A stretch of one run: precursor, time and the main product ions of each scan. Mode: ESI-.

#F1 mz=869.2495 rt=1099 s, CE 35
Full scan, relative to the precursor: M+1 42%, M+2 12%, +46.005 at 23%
n Mass RelativeIntensity
1 743.232 182
2 723.056 265
3 705.134 153
4 597.074 149
5 579.181 76
6 570.991 999
7 559.291 34
8 553.074 923
9 445.073 43
10 435.175 231
11 433.067 245
12 407.100 73
13 389.163 53
14 269.122 173

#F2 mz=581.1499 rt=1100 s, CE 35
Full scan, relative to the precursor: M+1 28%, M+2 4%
n Mass RelativeIntensity
1 563.109 230
2 521.057 79
3 503.125 102
4 490.963 820
5 473.118 202
6 461.035 999
7 443.137 129
8 431.030 302
9 419.093 104
10 401.056 717
11 371.222 526
12 329.073 65
13 269.150 80
14 239.158 78

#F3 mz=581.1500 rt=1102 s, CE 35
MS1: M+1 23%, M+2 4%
n Mass RelativeIntensity
1 562.973 248
2 520.989 74
3 503.125 92
4 490.991 836
5 473.073 190
6 460.981 999
7 443.021 101
8 431.082 286
9 419.060 118
10 401.044 687
11 371.039 593
12 329.028 59
13 269.175 64
14 239.009 79

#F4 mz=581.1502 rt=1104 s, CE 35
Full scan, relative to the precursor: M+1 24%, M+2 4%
n Mass RelativeIntensity
1 563.052 235
2 520.991 61
3 503.011 88
4 491.049 843
5 473.064 166
6 460.938 999
7 443.054 125
8 431.158 276
9 419.162 107
10 401.058 700
11 371.015 573
12 329.161 65
13 269.179 65
14 239.093 74

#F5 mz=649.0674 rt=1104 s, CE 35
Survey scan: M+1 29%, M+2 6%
n Mass RelativeIntensity
1 630.819 999
2 612.990 77
3 612.291 11
4 605.053 461
5 599.474 57
6 577.026 59
7 561.121 15
8 453.042 58
9 392.945 12
10 291.122 14

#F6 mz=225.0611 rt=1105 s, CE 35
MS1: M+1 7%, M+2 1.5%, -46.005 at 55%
n Mass RelativeIntensity
1 179.065 999

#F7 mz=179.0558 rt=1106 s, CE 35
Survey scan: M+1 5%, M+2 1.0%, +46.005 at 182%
n Mass RelativeIntensity
1 161.012 999
2 158.991 28
3 149.039 130
4 143.115 629
5 134.965 36
6 130.997 239
7 125.078 26
8 119.006 460
9 117.046 45
10 113.034 175
11 106.867 67
12 101.048 114
13 89.037 723
14 87.121 106

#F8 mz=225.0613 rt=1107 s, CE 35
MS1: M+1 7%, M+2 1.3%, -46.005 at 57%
n Mass RelativeIntensity
1 178.947 999

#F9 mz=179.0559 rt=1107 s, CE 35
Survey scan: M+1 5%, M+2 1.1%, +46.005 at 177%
n Mass RelativeIntensity
1 160.995 999
2 148.954 171
3 143.102 865
4 135.103 51
5 130.972 271
6 125.155 61
7 119.018 520
8 117.012 36
9 112.974 184
10 107.015 24
11 101.086 104
12 89.033 762
13 87.076 114
14 71.014 57

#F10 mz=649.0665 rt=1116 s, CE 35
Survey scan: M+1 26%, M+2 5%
n Mass RelativeIntensity
1 630.951 999
2 630.218 111
3 612.931 64
4 605.105 97
5 599.422 241
6 580.179 10
7 577.136 22
8 573.074 27
9 564.145 14
10 452.793 17

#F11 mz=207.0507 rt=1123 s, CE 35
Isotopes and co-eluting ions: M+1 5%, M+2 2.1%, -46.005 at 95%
n Mass RelativeIntensity
1 189.123 41
2 173.159 283
3 162.890 45
4 161.085 999
5 74.041 155

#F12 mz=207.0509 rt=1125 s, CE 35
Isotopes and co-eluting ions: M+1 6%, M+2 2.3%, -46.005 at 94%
n Mass RelativeIntensity
1 189.062 39
2 173.117 215
3 163.015 28
4 161.020 999
5 74.067 86

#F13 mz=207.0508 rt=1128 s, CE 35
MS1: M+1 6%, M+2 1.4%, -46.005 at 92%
n Mass RelativeIntensity
1 189.080 23
2 173.093 279
3 163.054 43
4 161.079 999
5 143.085 12
6 134.122 15
7 74.065 91

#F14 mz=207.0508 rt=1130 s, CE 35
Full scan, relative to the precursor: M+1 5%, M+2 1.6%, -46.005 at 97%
n Mass RelativeIntensity
1 189.064 18
2 173.062 217
3 163.080 43
4 161.080 999
5 74.001 98

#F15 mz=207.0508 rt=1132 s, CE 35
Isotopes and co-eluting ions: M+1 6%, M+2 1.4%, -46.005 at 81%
n Mass RelativeIntensity
1 189.107 22
2 173.034 244
3 163.088 40
4 161.055 999
5 74.061 101

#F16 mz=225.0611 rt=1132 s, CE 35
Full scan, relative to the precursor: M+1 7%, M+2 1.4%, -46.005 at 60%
n Mass RelativeIntensity
1 207.054 14
2 179.061 999

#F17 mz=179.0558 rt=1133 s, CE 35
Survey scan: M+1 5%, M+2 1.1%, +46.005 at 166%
n Mass RelativeIntensity
1 164.012 32
2 160.926 999
3 149.043 130
4 142.985 886
5 135.071 74
6 131.036 198
7 124.936 51
8 119.006 481
9 113.057 170
10 106.983 65
11 101.037 114
12 89.010 872
13 87.093 178
14 71.099 89

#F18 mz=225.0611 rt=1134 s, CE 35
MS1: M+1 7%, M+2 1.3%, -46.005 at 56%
n Mass RelativeIntensity
1 178.978 999

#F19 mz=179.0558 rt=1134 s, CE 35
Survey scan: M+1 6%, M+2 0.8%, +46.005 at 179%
n Mass RelativeIntensity
1 164.035 35
2 160.943 999
3 149.037 162
4 143.115 863
5 135.070 66
6 131.007 279
7 125.011 52
8 119.099 425
9 113.125 179
10 107.031 34
11 101.128 127
12 88.963 820
13 87.091 169
14 71.099 69

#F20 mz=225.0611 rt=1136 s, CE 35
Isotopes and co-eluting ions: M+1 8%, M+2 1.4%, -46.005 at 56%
n Mass RelativeIntensity
1 207.120 10
2 179.060 999

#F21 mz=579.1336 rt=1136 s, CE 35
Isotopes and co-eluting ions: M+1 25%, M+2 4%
n Mass RelativeIntensity
1 561.023 172
2 543.098 24
3 531.092 15
4 519.054 178
5 501.128 30
6 489.086 999
7 471.127 75
8 459.045 831
9 453.114 19
10 441.180 57
11 429.131 77
12 423.273 12
13 399.105 281
14 369.138 172

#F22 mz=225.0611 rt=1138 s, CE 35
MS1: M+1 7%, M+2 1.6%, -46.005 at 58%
n Mass RelativeIntensity
1 179.066 999

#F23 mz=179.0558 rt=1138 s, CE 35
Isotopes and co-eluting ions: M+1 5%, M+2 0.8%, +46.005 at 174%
n Mass RelativeIntensity
1 164.076 107
2 161.033 999
3 149.034 151
4 142.972 835
5 135.054 83
6 130.983 197
7 125.006 71
8 119.045 310
9 112.964 142
10 106.844 91
11 101.045 104
12 89.055 722
13 87.081 105
14 71.080 54

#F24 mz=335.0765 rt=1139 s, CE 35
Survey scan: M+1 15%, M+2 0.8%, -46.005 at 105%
n Mass RelativeIntensity
1 289.089 999

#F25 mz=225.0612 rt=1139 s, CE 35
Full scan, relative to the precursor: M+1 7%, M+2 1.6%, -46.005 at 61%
n Mass RelativeIntensity
1 178.949 999

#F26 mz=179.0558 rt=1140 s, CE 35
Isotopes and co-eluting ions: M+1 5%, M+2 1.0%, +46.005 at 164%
n Mass RelativeIntensity
1 164.103 159
2 160.977 999
3 158.944 39
4 151.146 38
5 149.115 131
6 143.041 747
7 135.026 66
8 130.988 211
9 125.159 46
10 118.992 371
11 112.986 138
12 107.116 34
13 89.003 708
14 87.095 80

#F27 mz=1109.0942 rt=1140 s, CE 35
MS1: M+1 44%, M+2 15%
n Mass RelativeIntensity
1 1048.779 999
2 990.752 23
3 972.786 408
4 947.080 16
5 944.849 19
6 935.001 250
7 934.364 26
8 932.912 131
9 802.922 16
10 670.975 35
11 612.987 14
12 501.044 17

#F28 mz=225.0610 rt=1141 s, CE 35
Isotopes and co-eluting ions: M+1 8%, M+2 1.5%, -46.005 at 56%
n Mass RelativeIntensity
1 178.961 999

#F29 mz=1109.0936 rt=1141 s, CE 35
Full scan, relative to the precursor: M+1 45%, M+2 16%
n Mass RelativeIntensity
1 1048.753 999
2 990.937 26
3 972.784 388
4 946.948 12
5 944.912 25
6 934.874 258
7 932.852 130
8 802.935 14
9 671.071 29
10 632.951 16
11 501.095 18
12 463.157 14

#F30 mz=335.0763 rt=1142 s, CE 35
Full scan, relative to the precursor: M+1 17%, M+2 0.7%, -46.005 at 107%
n Mass RelativeIntensity
1 289.102 999

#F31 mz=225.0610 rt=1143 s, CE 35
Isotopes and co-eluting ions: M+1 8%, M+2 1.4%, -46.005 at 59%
n Mass RelativeIntensity
1 207.100 12
2 179.042 999

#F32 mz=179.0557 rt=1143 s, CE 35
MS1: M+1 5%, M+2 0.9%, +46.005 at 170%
n Mass RelativeIntensity
1 164.082 102
2 161.021 999
3 150.941 49
4 149.001 96
5 143.083 794
6 135.083 121
7 130.856 257
8 125.130 94
9 119.040 416
10 113.095 142
11 101.098 70
12 88.998 728
13 87.045 151
14 71.069 75

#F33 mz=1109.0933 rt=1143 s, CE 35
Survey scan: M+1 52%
n Mass RelativeIntensity
1 1048.737 999
2 990.973 23
3 972.904 395
4 946.926 12
5 944.849 21
6 934.903 276
7 932.875 139
8 802.911 12
9 670.959 33
10 612.924 10
11 501.017 16
12 463.032 12

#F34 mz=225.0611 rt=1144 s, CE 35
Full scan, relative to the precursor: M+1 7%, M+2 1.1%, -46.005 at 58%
n Mass RelativeIntensity
1 207.188 11
2 178.991 999

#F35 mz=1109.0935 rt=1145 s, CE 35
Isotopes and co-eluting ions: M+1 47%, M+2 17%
n Mass RelativeIntensity
1 1048.742 999
2 990.889 21
3 972.778 410
4 946.997 15
5 944.875 25
6 934.956 260
7 932.907 119
8 670.910 38
9 632.938 12
10 612.894 13
11 501.000 14
12 463.066 16

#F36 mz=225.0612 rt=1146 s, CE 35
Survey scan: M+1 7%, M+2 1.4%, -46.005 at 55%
n Mass RelativeIntensity
1 207.010 12
2 178.956 999
3 161.062 11

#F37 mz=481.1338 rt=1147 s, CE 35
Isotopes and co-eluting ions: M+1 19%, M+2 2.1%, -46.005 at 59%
n Mass RelativeIntensity
1 467.003 18
2 463.187 32
3 435.111 999
4 355.056 14
5 301.217 13

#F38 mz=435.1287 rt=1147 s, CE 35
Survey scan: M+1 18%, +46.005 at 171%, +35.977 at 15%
n Mass RelativeIntensity
1 313.196 38
2 297.102 79
3 289.108 756
4 271.139 339
5 253.058 21
6 245.088 19
7 227.084 19
8 151.129 10
9 137.019 999
10 125.060 51

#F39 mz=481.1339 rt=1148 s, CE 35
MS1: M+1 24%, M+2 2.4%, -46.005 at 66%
n Mass RelativeIntensity
1 466.850 10
2 463.013 37
3 435.102 999

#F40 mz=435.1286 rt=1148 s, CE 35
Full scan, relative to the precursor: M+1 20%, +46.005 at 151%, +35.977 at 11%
n Mass RelativeIntensity
1 313.093 55
2 297.156 84
3 289.131 814
4 271.047 395
5 253.053 19
6 245.149 22
7 227.185 17
8 137.006 999
9 125.097 55

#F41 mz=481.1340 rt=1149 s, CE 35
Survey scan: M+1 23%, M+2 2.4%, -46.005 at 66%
n Mass RelativeIntensity
1 463.012 69
2 435.108 999

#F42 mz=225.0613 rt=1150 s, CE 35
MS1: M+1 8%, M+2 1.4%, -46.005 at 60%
n Mass RelativeIntensity
1 178.943 999

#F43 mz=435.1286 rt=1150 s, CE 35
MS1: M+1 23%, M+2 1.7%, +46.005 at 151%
n Mass RelativeIntensity
1 313.150 37
2 297.198 84
3 289.015 792
4 271.057 394
5 252.992 18
6 245.223 25
7 227.103 21
8 137.016 999
9 125.005 60

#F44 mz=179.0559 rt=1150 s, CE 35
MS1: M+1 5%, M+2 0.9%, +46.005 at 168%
n Mass RelativeIntensity
1 164.095 24
2 160.933 999
3 159.019 36
4 148.950 177
5 143.010 726
6 135.115 93
7 130.888 239
8 119.012 332
9 117.048 53
10 113.092 167
11 101.073 98
12 88.962 729
13 87.062 109
14 71.054 70

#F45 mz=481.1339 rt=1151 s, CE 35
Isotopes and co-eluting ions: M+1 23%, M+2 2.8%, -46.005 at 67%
n Mass RelativeIntensity
1 463.036 117
2 435.033 999
3 355.170 11
4 193.169 13

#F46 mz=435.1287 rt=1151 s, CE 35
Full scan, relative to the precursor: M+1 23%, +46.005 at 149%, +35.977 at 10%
n Mass RelativeIntensity
1 313.128 56
2 297.052 83
3 289.108 816
4 271.026 381
5 253.140 14
6 245.029 22
7 227.129 22
8 136.996 999
9 125.086 53

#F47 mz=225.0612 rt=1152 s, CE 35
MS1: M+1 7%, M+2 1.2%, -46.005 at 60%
n Mass RelativeIntensity
1 178.946 999

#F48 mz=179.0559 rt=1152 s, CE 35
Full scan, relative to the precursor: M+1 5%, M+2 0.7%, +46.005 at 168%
n Mass RelativeIntensity
1 161.010 999
2 159.039 25
3 149.017 166
4 143.025 879
5 135.042 36
6 130.981 238
7 125.085 62
8 119.024 483
9 117.084 33
10 113.065 165
11 101.098 83
12 88.938 848
13 71.044 69
14 59.090 52

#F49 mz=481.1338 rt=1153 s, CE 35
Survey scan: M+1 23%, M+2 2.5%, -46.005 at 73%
n Mass RelativeIntensity
1 463.105 246
2 435.045 999
3 355.062 68
4 319.210 20
5 283.135 25
6 193.059 12

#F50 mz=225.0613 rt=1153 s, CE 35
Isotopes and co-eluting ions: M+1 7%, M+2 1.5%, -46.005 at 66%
n Mass RelativeIntensity
1 178.978 999

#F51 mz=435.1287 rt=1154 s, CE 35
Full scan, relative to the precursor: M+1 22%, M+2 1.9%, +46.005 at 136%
n Mass RelativeIntensity
1 313.124 41
2 297.095 67
3 289.075 712
4 271.097 380
5 253.167 18
6 245.162 11
7 227.129 21
8 151.060 10
9 137.023 999
10 125.076 56

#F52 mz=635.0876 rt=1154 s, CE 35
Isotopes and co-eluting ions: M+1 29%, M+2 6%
n Mass RelativeIntensity
1 483.035 18
2 465.049 999

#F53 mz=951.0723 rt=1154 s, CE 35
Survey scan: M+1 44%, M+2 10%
n Mass RelativeIntensity
1 932.821 999
2 914.921 12
3 612.898 22
4 461.033 15
5 445.098 13
6 301.030 39

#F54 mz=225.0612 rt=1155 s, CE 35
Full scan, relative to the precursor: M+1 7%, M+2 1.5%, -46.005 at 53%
n Mass RelativeIntensity
1 207.028 14
2 178.936 999

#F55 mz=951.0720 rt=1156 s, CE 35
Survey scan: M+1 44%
n Mass RelativeIntensity
1 932.810 999
2 612.890 24
3 461.053 11
4 445.085 16
5 301.044 37

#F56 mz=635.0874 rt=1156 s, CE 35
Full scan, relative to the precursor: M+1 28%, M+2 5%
n Mass RelativeIntensity
1 483.124 20
2 465.053 999

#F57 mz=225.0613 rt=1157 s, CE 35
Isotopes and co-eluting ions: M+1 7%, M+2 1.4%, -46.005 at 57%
n Mass RelativeIntensity
1 207.094 10
2 178.964 999

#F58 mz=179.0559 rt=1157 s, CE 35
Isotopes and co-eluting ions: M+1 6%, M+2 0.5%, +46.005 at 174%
n Mass RelativeIntensity
1 161.079 999
2 159.050 98
3 149.038 224
4 143.095 879
5 140.866 23
6 135.071 60
7 130.967 321
8 125.012 103
9 118.896 523
10 113.080 230
11 101.030 210
12 89.043 873
13 87.030 126
14 71.065 44

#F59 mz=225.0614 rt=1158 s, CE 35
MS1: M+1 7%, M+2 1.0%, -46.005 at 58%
n Mass RelativeIntensity
1 178.949 999

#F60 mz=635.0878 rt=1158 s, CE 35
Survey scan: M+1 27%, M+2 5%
n Mass RelativeIntensity
1 483.046 30
2 465.061 999

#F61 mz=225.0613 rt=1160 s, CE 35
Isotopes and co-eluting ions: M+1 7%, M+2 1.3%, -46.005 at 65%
n Mass RelativeIntensity
1 178.954 999

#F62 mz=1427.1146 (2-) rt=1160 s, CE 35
n Mass RelativeIntensity
1 1238.907 999

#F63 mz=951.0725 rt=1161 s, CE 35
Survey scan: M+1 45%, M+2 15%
n Mass RelativeIntensity
1 932.844 999
2 914.923 14
3 612.909 23
4 461.082 10
5 445.061 13
6 301.034 32

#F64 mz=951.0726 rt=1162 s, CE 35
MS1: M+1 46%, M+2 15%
n Mass RelativeIntensity
1 932.826 999
2 612.873 22
3 461.181 14
4 445.095 14
5 301.031 32

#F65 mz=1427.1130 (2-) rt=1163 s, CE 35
n Mass RelativeIntensity
1 1427.938 999

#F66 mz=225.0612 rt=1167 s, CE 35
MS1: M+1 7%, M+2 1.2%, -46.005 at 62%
n Mass RelativeIntensity
1 179.051 999

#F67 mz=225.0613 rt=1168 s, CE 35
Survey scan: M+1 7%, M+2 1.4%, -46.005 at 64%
n Mass RelativeIntensity
1 178.946 999

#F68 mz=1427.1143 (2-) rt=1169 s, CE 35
n Mass RelativeIntensity
1 1404.818 999

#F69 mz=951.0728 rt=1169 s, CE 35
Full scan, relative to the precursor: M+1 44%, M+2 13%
n Mass RelativeIntensity
1 932.844 999
2 914.909 15
3 612.846 18
4 461.072 12
5 445.105 17
6 300.968 37

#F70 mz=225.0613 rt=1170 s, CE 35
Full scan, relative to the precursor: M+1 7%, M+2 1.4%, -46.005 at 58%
n Mass RelativeIntensity
1 207.150 13
2 178.941 999

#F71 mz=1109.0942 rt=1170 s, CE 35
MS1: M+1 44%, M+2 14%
n Mass RelativeIntensity
1 1048.721 999
2 990.908 24
3 972.824 431
4 946.784 17
5 944.996 16
6 935.023 244
7 934.389 24
8 932.956 133
9 802.899 17
10 671.040 29
11 633.039 10
12 501.032 15
13 463.078 12

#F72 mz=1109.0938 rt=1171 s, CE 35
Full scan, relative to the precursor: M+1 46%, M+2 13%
n Mass RelativeIntensity
1 1048.758 999
2 990.735 19
3 972.847 460
4 946.948 15
5 945.004 18
6 934.879 272
7 932.868 119
8 824.909 10
9 802.851 12
10 670.990 35
11 633.023 10
12 612.904 11
13 501.023 16
14 463.029 16

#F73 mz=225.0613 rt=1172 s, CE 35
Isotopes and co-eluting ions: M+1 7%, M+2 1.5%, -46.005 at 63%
n Mass RelativeIntensity
1 207.075 11
2 178.919 999

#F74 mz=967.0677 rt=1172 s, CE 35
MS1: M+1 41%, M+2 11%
n Mass RelativeIntensity
1 948.681 999
2 930.747 43
3 922.893 14
4 904.825 136
5 886.920 16

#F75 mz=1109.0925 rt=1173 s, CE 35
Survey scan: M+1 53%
n Mass RelativeIntensity
1 1048.755 999
2 990.763 25
3 972.982 402
4 972.372 47
5 946.902 19
6 944.902 22
7 934.953 262
8 932.813 123
9 802.900 12
10 670.913 32
11 501.029 17
12 463.083 13

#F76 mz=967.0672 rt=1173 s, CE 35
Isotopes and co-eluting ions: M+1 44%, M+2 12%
n Mass RelativeIntensity
1 948.744 999
2 930.876 42
3 922.777 19
4 904.938 107
5 904.285 13

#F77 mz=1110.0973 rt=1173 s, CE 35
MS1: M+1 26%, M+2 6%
n Mass RelativeIntensity
1 1049.839 999
2 1049.056 175
3 991.865 24
4 973.840 461
5 972.878 74
6 948.045 16
7 946.002 18
8 936.074 258
9 935.137 86
10 933.907 112
11 933.035 32
12 804.010 15
13 671.989 26
14 670.819 14

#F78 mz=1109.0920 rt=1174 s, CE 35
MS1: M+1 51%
n Mass RelativeIntensity
1 1048.757 999
2 990.897 28
3 972.776 469
4 946.939 19
5 944.838 24
6 934.846 289
7 932.994 117
8 932.372 17
9 803.059 15
10 671.075 34
11 632.914 14
12 612.977 11
13 501.075 13
14 463.164 17

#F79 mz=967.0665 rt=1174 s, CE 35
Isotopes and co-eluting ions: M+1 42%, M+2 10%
n Mass RelativeIntensity
1 948.735 999
2 930.759 46
3 922.832 14
4 904.939 118
5 904.212 14
6 886.816 14

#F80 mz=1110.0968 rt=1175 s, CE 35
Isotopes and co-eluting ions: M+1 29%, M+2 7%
n Mass RelativeIntensity
1 1049.764 999
2 1049.061 169
3 991.801 31
4 973.850 453
5 972.912 76
6 947.941 20
7 946.006 28
8 935.935 271
9 935.059 64
10 933.892 120
11 933.079 41
12 672.075 23
13 671.036 13

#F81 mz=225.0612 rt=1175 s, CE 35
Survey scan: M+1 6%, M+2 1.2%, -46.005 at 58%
n Mass RelativeIntensity
1 178.941 999

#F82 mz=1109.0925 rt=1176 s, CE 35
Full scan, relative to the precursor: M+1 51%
n Mass RelativeIntensity
1 1048.743 999
2 991.001 31
3 972.776 448
4 947.090 14
5 944.906 26
6 934.905 269
7 932.827 130
8 671.031 35
9 632.840 10
10 463.152 14

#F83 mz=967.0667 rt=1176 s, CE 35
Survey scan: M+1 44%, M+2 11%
n Mass RelativeIntensity
1 948.682 999
2 930.829 49
3 922.939 11
4 922.255 14
5 904.929 142
6 903.981 14
7 886.943 21

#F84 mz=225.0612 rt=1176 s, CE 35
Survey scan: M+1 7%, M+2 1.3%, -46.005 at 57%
n Mass RelativeIntensity
1 178.935 999

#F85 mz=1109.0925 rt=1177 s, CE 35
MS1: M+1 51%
n Mass RelativeIntensity
1 1049.850 999
2 1049.030 180
3 1048.202 28
4 991.845 39
5 973.940 452
6 973.002 127
7 947.713 15
8 945.929 20
9 936.031 254
10 935.141 100
11 933.895 120
12 933.002 37
13 672.096 24
14 670.940 20

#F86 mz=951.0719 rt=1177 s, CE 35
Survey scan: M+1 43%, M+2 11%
n Mass RelativeIntensity
1 932.832 999
2 914.917 16
3 613.064 17
4 461.135 11
5 445.114 13
6 301.036 33

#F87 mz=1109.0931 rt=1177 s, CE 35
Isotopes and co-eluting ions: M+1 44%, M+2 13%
n Mass RelativeIntensity
1 1048.782 999
2 990.837 45
3 972.861 494
4 946.983 16
5 944.842 24
6 934.892 280
7 932.863 125
8 914.695 11
9 802.950 17
10 671.006 41
11 501.156 14
12 463.058 16

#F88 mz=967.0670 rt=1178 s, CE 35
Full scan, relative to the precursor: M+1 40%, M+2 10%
n Mass RelativeIntensity
1 948.647 999
2 930.745 39
3 922.852 14
4 904.891 125
5 886.856 15

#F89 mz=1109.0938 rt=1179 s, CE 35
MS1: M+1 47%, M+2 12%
n Mass RelativeIntensity
1 1048.721 999
2 990.842 79
3 972.846 623
4 946.947 25
5 944.851 36
6 935.067 292
7 934.446 36
8 932.806 137
9 802.875 13
10 670.961 41
11 632.987 14
12 612.899 16
13 501.049 16
14 463.046 21

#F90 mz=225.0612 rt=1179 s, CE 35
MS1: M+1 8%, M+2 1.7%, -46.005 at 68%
n Mass RelativeIntensity
1 207.047 15
2 178.934 999

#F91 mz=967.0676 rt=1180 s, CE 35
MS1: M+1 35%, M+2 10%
n Mass RelativeIntensity
1 948.729 999
2 930.762 41
3 922.876 12
4 904.943 106
5 886.886 17

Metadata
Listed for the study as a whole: Jatropha curcas, blank sample
Acquired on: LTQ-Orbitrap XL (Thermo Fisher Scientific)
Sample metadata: tissue: fruit; organism: Jatropha curcas; isolate: KDRI2022_SE15_JC0003
Project: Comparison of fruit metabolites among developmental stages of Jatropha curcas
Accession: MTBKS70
